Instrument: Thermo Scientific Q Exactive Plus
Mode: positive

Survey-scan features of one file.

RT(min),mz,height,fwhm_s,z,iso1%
10.83,502.518,4.8e5,4,-,-
10.83,499.313,4.6e5,4,-,-
10.83,502.919,4.6e5,3,-,-
10.83,488.897,4.6e5,3,-,-
10.83,287.055,4.5e5,4,-,-
10.83,499.113,4.4e5,4,-,-
10.83,489.097,4.3e5,4,-,-
10.83,592.603,4.3e5,5,-,-
10.83,489.298,4.2e5,3,-,-
10.84,651.373,3.0e6,4,2,61
10.84,642.860,1.0e6,4,2,66
10.84,585.836,9.6e5,4,-,-
10.84,576.821,6.3e5,5,1,25
10.84,634.346,5.7e5,4,2,56
10.84,605.373,5.6e5,6,-,-
10.84,601.115,5.4e5,5,-,-
10.84,600.865,4.5e5,6,2,68
10.84,495.708,4.1e5,4,-,-
10.86,602.117,5.0e5,6,-,-
10.86,601.866,4.6e5,6,2,83
10.87,514.929,2.2e6,3,-,-
10.87,639.153,1.8e6,3,2,40
10.87,638.902,1.6e6,3,2,85
10.87,514.729,1.6e6,3,-,-
10.87,515.130,1.4e6,4,-,-
10.87,620.635,1.3e6,6,-,-
10.87,649.735,1.0e6,4,3,103
10.87,620.886,9.9e5,6,-,-
10.87,492.061,9.3e5,4,-,-
10.87,491.810,9.3e5,4,2,51
10.87,626.383,8.8e5,3,-,-
10.87,511.524,8.6e5,3,-,-
10.87,515.331,8.1e5,4,-,-
10.87,630.640,7.3e5,3,2,47
10.87,634.897,7.2e5,4,-,-
10.87,630.389,7.0e5,4,2,79
10.87,501.308,6.6e5,3,-,-
10.87,497.903,6.4e5,4,-,-
10.87,625.044,6.3e5,6,3,98
10.87,626.133,6.2e5,3,2,101
10.87,501.107,6.1e5,3,-,-
10.87,504.713,6.0e5,3,-,-
10.87,511.324,6.0e5,3,-,-
10.87,511.725,5.8e5,4,-,-
10.87,622.127,5.8e5,3,2,48
10.87,497.702,5.5e5,3,-,-
10.87,616.128,5.4e5,5,2,66
10.87,621.875,5.3e5,4,2,82
10.87,634.646,5.3e5,3,2,113
10.87,644.060,5.0e5,4,3,80
10.87,504.513,5.0e5,3,-,-
10.87,508.119,4.9e5,3,-,-
10.87,501.509,4.9e5,3,-,-
10.87,621.137,4.6e5,6,-,-
10.87,616.379,4.5e5,5,-,-
10.87,507.918,4.5e5,3,-,-
10.87,498.104,4.4e5,3,-,-
10.87,611.872,4.0e5,6,2,73
10.88,612.122,5.1e5,5,-,-
10.88,603.609,4.0e5,4,-,-
10.90,673.387,2.8e6,5,2,70
10.90,664.873,8.9e5,5,2,72
10.90,636.350,7.9e5,7,2,61
10.90,516.924,7.0e5,4,-,-
10.90,645.903,6.3e5,4,-,-
10.90,510.313,5.7e5,4,-,-
10.90,506.909,5.3e5,4,-,-
10.90,513.719,5.2e5,4,-,-
10.90,455.351,4.9e5,3,-,-
10.90,613.123,4.9e5,6,-,-
10.90,656.359,4.5e5,5,2,57
10.90,1135.551,4.4e5,4,1,59
10.91,523.734,2.5e6,4,-,-
10.91,523.534,2.0e6,4,-,-
10.91,523.935,2.0e6,4,-,-
10.91,650.159,1.5e6,4,-,-
10.91,607.348,1.4e6,5,2,59
10.91,649.908,1.3e6,4,2,75
10.91,631.642,1.3e6,6,2,38
10.91,631.391,1.1e6,5,2,94
10.91,301.070,1.0e6,6,1,17
10.91,524.136,8.5e5,4,-,-
10.91,510.113,8.2e5,4,-,-
10.91,520.329,8.0e5,5,-,-
10.91,520.530,7.2e5,3,-,-
10.91,509.912,6.3e5,4,1,36
10.91,506.708,6.3e5,4,-,-
10.91,637.390,6.3e5,3,2,52
10.91,520.128,5.9e5,4,-,-
10.91,637.640,5.7e5,4,2,63
10.91,513.519,5.6e5,4,-,-
10.91,508.719,5.6e5,4,-,-
10.91,598.834,5.6e5,6,2,66
10.91,650.661,5.5e5,4,-,-
10.91,641.647,5.5e5,4,-,-
10.91,506.507,5.5e5,4,-,-
10.91,633.133,5.4e5,4,-,-
10.91,516.723,5.3e5,4,-,-
10.91,645.652,5.2e5,4,2,78
10.91,641.395,5.2e5,4,2,83
